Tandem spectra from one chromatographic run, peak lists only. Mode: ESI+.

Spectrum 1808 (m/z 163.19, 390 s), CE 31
#Product m/z	Relative
89.06	71
105.10	22
107.15	246
117.21	46
117.99	233
119.08	49
129.99	43
131.04	183
131.97	1000
133.96	663
135.11	30
145.03	80
149.94	56

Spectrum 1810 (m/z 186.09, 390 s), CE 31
#Product m/z	Relative
95.13	34
104.10	32
107.18	36
110.06	526
111.10	75
120.01	60
123.23	180
125.21	50
126.07	101
127.07	35
138.07	43
139.05	171
140.12	109
141.00	102
143.07	144
144.07	34
149.13	102
151.07	98
153.03	90
154.03	138
155.06	50
157.07	176
158.16	65
159.10	42
167.05	1000
168.19	407
169.03	774
170.10	319

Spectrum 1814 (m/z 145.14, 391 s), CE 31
#Product m/z	Relative
85.09	110
98.24	29
99.11	259
102.01	23
127.01	1000

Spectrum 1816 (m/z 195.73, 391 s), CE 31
#Product m/z	Relative
164.08	1000

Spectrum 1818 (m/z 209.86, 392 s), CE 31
#Product m/z	Relative
139.07	57
163.00	100
163.98	60
167.11	54
177.96	1000
180.02	22
181.98	21
191.12	35
192.09	23

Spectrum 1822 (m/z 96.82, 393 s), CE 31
#Product m/z	Relative
55.13	280
67.48	59
69.25	407
79.06	1000

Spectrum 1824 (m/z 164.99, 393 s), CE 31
#Product m/z	Relative
118.06	167
132.00	710
132.97	1000
133.97	408
134.97	23
149.85	42
150.94	20

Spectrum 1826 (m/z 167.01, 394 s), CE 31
#Product m/z	Relative
107.13	30
120.11	207
121.13	156
123.05	54
124.07	26
125.20	38
133.04	23
134.07	141
134.96	1000
136.09	32
138.08	73
139.15	83
148.26	57
149.08	215
150.16	22
152.95	46

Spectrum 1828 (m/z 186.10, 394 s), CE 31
#Product m/z	Relative
95.06	45
107.16	38
110.09	635
111.17	65
120.13	50
123.19	216
124.96	64
126.18	139
138.20	64
139.12	124
140.13	127
141.03	70
142.12	39
143.03	125
144.19	48
149.21	92
150.29	47
151.16	121
153.02	69
153.96	99
155.06	57
156.36	39
157.12	156
158.20	89
167.09	1000
168.20	472
169.03	979
170.12	341

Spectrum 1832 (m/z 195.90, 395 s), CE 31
#Product m/z	Relative
164.08	1000

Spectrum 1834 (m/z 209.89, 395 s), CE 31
#Product m/z	Relative
139.07	41
163.07	79
164.04	64
167.10	44
177.90	1000
182.10	20
190.98	25
192.06	21
195.71	22

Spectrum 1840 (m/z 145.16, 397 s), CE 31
#Product m/z	Relative
85.14	128
98.33	37
99.10	299
101.93	24
127.02	1000

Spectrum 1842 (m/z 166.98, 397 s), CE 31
#Product m/z	Relative
105.13	32
107.13	53
109.02	28
120.10	291
121.16	205
123.08	83
124.17	23
125.10	42
133.02	34
134.08	141
134.97	1000
136.00	46
137.15	29
138.11	85
139.11	123
148.13	65
149.03	358
152.90	37

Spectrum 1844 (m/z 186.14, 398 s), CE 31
#Product m/z	Relative
77.14	48
95.02	71
103.98	46
110.04	509
111.16	75
115.21	29
120.01	79
123.12	223
125.14	47
126.12	63
138.19	55
139.13	163
140.10	98
141.02	72
142.22	37
143.09	124
149.14	71
150.41	47
151.08	137
153.11	78
154.04	69
157.17	182
158.22	78
159.10	34
167.10	818
168.24	420
169.05	1000
170.01	592

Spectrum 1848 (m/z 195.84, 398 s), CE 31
#Product m/z	Relative
163.93	1000

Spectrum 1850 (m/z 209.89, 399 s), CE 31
#Product m/z	Relative
139.16	41
163.01	71
164.03	71
167.17	34
177.90	1000
191.04	23
192.16	22

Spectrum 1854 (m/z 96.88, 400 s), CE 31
#Product m/z	Relative
55.08	96
69.00	242
79.08	1000

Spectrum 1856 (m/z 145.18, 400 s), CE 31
#Product m/z	Relative
85.12	124
98.31	35
99.10	263
102.05	27
126.99	1000

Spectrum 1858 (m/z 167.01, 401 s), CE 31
#Product m/z	Relative
81.22	31
95.14	22
105.17	50
107.09	89
109.00	63
111.07	30
120.06	430
121.09	359
122.05	24
123.08	103
124.18	40
125.19	81
132.03	35
133.10	29
134.06	145
134.98	1000
135.99	50
137.23	29
138.11	115
139.18	164
148.07	95
149.07	554
150.04	39
152.85	72

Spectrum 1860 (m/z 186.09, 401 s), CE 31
#Product m/z	Relative
77.08	39
95.12	71
97.17	31
104.09	86
107.15	26
110.06	444
111.09	41
119.99	95
123.18	269
124.97	39
126.15	56
138.13	31
139.15	125
140.11	69
141.12	49
142.91	197
149.11	81
150.31	33
151.12	154
153.07	51
154.04	71
155.12	34
157.03	160
158.19	70
167.07	802
168.28	463
169.01	1000
169.97	763

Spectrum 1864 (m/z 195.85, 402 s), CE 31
#Product m/z	Relative
163.96	1000

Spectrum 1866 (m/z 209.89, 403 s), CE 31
#Product m/z	Relative
139.13	46
163.05	63
164.05	61
167.13	37
177.98	1000
191.11	26

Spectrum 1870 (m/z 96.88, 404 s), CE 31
#Product m/z	Relative
55.14	92
69.15	170
79.01	1000
97.07	72

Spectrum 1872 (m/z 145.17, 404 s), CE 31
#Product m/z	Relative
85.13	135
98.29	28
99.11	267
102.02	27
127.04	1000

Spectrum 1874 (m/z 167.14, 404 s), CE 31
#Product m/z	Relative
93.20	30
95.16	40
97.17	23
105.08	82
107.10	132
109.19	56
111.23	35
120.09	495
121.15	507
122.28	38
123.05	127
124.11	59
125.16	115
132.06	24
134.14	41
135.03	1000
136.06	24
137.16	41
138.14	118
139.11	297
140.11	35
148.15	98
149.05	732
150.16	142
152.88	39

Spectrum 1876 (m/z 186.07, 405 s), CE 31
#Product m/z	Relative
77.10	60
95.06	78
104.20	89
109.34	37
110.19	322
111.14	54
120.06	100
123.19	274
125.09	35
126.15	53
129.08	26
138.14	35
139.15	138
140.15	56
141.13	34
142.25	38
143.02	142
144.15	23
149.14	51
151.04	142
153.00	62
153.99	38
157.13	151
158.17	51
167.09	749
168.24	424
169.04	1000
170.10	714

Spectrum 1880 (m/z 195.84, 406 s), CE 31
#Product m/z	Relative
164.00	1000
177.05	25
178.00	26

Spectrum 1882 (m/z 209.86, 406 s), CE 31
#Product m/z	Relative
139.07	42
163.03	71
164.06	69
167.20	50
177.88	1000
191.14	22
192.06	27
195.55	20

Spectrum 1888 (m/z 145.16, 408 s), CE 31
#Product m/z	Relative
85.08	142
98.27	33
99.10	266
102.01	39
126.16	34
127.04	1000

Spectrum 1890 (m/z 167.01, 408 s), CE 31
#Product m/z	Relative
75.15	30
95.20	36
105.06	85
107.12	172
109.10	78
111.18	86
120.07	953
121.19	605
122.27	44
123.18	181
124.18	89
125.09	131
126.09	28
130.13	29
131.09	44
132.00	37
133.94	90
134.96	896
136.06	98
137.31	41
138.12	213
139.11	352
140.20	46
148.23	209
149.04	1000
150.11	76
152.27	30
153.09	41

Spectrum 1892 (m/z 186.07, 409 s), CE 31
#Product m/z	Relative
77.04	70
95.12	81
104.16	105
110.07	410
111.16	64
115.14	24
120.09	122
123.13	265
125.26	51
126.16	44
127.12	23
138.25	43
139.13	153
140.15	53
141.07	51
142.23	42
143.07	161
149.17	73
150.35	32
151.13	144
153.05	64
154.13	34
157.11	155
158.17	61
167.12	873
168.32	489
169.09	903
170.04	1000

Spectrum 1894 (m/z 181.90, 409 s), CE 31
#Product m/z	Relative
133.16	494
134.14	1000
135.07	440
136.14	79
148.99	471
150.11	41
153.07	38
154.17	70
162.00	33
163.13	133
164.05	130
165.12	23

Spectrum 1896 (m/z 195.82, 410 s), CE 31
#Product m/z	Relative
163.92	1000
177.04	47
177.99	52

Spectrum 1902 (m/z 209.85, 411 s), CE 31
#Product m/z	Relative
139.16	65
162.98	106
164.00	70
167.08	56
177.88	1000
180.07	20
182.09	26
191.21	38
192.06	39

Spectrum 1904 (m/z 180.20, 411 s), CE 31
#Product m/z	Relative
112.04	21
121.17	24
123.18	32
132.29	73
133.15	835
134.14	1000
135.10	277
137.13	25
145.07	31
147.04	43
147.97	55
149.06	33
150.17	33
151.01	430
152.06	287
153.13	48
161.16	140
162.10	352
163.08	775

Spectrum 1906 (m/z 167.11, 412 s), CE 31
#Product m/z	Relative
95.11	50
96.13	23
97.17	44
101.03	24
105.05	80
107.09	155
109.18	55
111.02	45
116.20	23
120.10	810
121.18	601
122.16	32
123.10	186
124.09	90
125.14	141
126.17	32
130.16	30
131.17	43
134.89	412
136.13	51
137.07	25
138.11	194
139.08	375
140.10	64
148.17	128
149.08	1000
150.10	170
166.90	23

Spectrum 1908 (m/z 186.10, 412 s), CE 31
#Product m/z	Relative
77.04	73
95.13	77
100.18	21
104.13	82
110.06	370
111.18	42
120.06	115
123.12	224
125.13	35
126.18	53
138.03	41
139.12	137
140.12	43
141.05	38
142.86	154
149.10	71
150.49	42
151.13	118
153.07	51
153.99	28
157.06	131
158.15	23
167.08	708
168.25	406
169.02	1000
170.07	934

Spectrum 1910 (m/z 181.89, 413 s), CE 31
#Product m/z	Relative
133.14	535
134.12	1000
135.09	512
136.22	79
140.16	21
148.99	259
150.03	34
153.17	37
154.12	87
162.02	36
163.12	124
164.01	142

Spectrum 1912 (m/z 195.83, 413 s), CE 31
#Product m/z	Relative
149.12	42
150.10	25
151.09	45
152.10	30
154.17	30
163.17	140
163.96	1000
167.10	46
168.18	25
177.00	105
178.04	152
179.08	33
181.58	24

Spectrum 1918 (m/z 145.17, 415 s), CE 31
#Product m/z	Relative
85.11	153
98.30	37
99.08	283
102.00	47
103.14	25
126.02	34
127.03	1000

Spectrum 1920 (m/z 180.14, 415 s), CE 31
#Product m/z	Relative
105.15	32
121.20	26
123.15	35
132.21	83
133.12	885
134.14	1000
135.11	258
137.17	46
138.14	28
145.17	37
146.93	79
147.98	57
149.03	22
150.93	595
152.04	310
153.16	29
161.06	184
162.07	498
163.13	810

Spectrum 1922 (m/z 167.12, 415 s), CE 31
#Product m/z	Relative
81.23	57
93.17	35
95.22	40
97.17	33
105.19	117
107.17	161
109.15	67
110.20	26
111.10	41
120.07	948
121.09	790
122.03	52
123.06	231
124.12	119
125.07	194
126.06	36
129.98	23
131.11	24
132.02	34
134.03	28
134.95	286
136.10	72
138.02	277
139.10	490
140.13	55
148.15	214
149.06	1000
150.14	193

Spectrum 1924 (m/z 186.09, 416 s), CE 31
#Product m/z	Relative
77.13	66
85.03	21
95.07	99
97.20	21
100.16	23
104.10	139
110.08	377
111.14	51
120.06	137
123.16	282
125.15	35
126.21	35
138.21	59
139.13	138
140.17	75
141.01	31
142.97	179
149.19	78
150.26	28
151.08	177
153.02	64
154.15	37
157.12	132
158.20	58
167.08	787
168.36	574
169.06	979
170.03	1000

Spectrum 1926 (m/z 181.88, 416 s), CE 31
#Product m/z	Relative
133.17	433
134.17	1000
135.13	415
136.15	63
149.02	121
153.06	34
154.16	62
162.04	38
163.17	126
164.03	181
165.10	21

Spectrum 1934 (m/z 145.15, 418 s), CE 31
#Product m/z	Relative
85.13	163
98.28	35
99.12	273
101.97	61
103.11	28
127.03	1000

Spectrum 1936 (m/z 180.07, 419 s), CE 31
#Product m/z	Relative
95.20	22
105.10	51
108.21	20
112.28	23
119.09	29
120.14	30
121.15	42
123.18	55
132.17	117
133.07	945
134.13	931
135.11	248
136.41	26
137.12	62
138.14	21
145.05	35
146.97	175
147.96	56
148.97	36
150.10	46
150.99	875
152.13	386
153.10	46
161.05	255
162.01	695
163.14	1000
165.09	38

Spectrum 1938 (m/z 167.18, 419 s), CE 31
#Product m/z	Relative
81.14	41
93.16	26
95.12	24
97.16	37
105.02	87
107.17	175
109.15	59
111.12	41
120.11	725
121.11	751
122.15	46
123.08	212
124.04	72
125.19	191
126.03	32
131.18	47
135.04	110
136.04	21
137.17	24
138.07	137
139.16	323
140.11	50
148.15	113
149.08	1000
150.14	231

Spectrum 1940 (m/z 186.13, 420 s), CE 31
#Product m/z	Relative
77.09	52
95.11	78
104.06	109
110.07	357
111.15	47
120.05	120
123.11	235
125.09	26
126.07	42
138.27	25
139.15	114
140.13	74
142.91	166
149.16	47
151.00	170
153.10	30
157.12	123
158.14	51
167.09	565
168.25	371
169.07	1000
170.11	868

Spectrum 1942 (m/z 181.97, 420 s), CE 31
#Product m/z	Relative
133.11	490
134.14	1000
135.11	431
136.21	58
139.13	22
149.13	29
153.09	33
154.09	79
161.02	24
162.01	40
163.20	133
163.98	260
165.07	28

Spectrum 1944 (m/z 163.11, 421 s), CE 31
#Product m/z	Relative
89.09	288
100.89	80
103.06	29
105.08	32
107.07	1000
116.10	22
117.07	144
118.05	54
118.98	129
121.14	31
126.94	32
129.98	23
131.22	56
131.97	189
133.28	25
133.99	124
135.05	65
136.07	21
144.04	59
145.08	254
145.98	160
147.15	28

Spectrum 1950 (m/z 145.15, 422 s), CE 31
#Product m/z	Relative
85.13	159
98.17	29
99.10	269
101.96	63
103.14	21
127.01	1000

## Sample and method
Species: Rattus norvegicus
Instrument: Thermo Q Exactive Orbitrap
Sample: material: brain tissue; method: positive mode, reversed phase C18-PFP; chromatography: Reversed phase; ACE Excel 2 C18-PFP (100 x 2.1mm, 2um)
Study: Cocaine administration and withdrawal
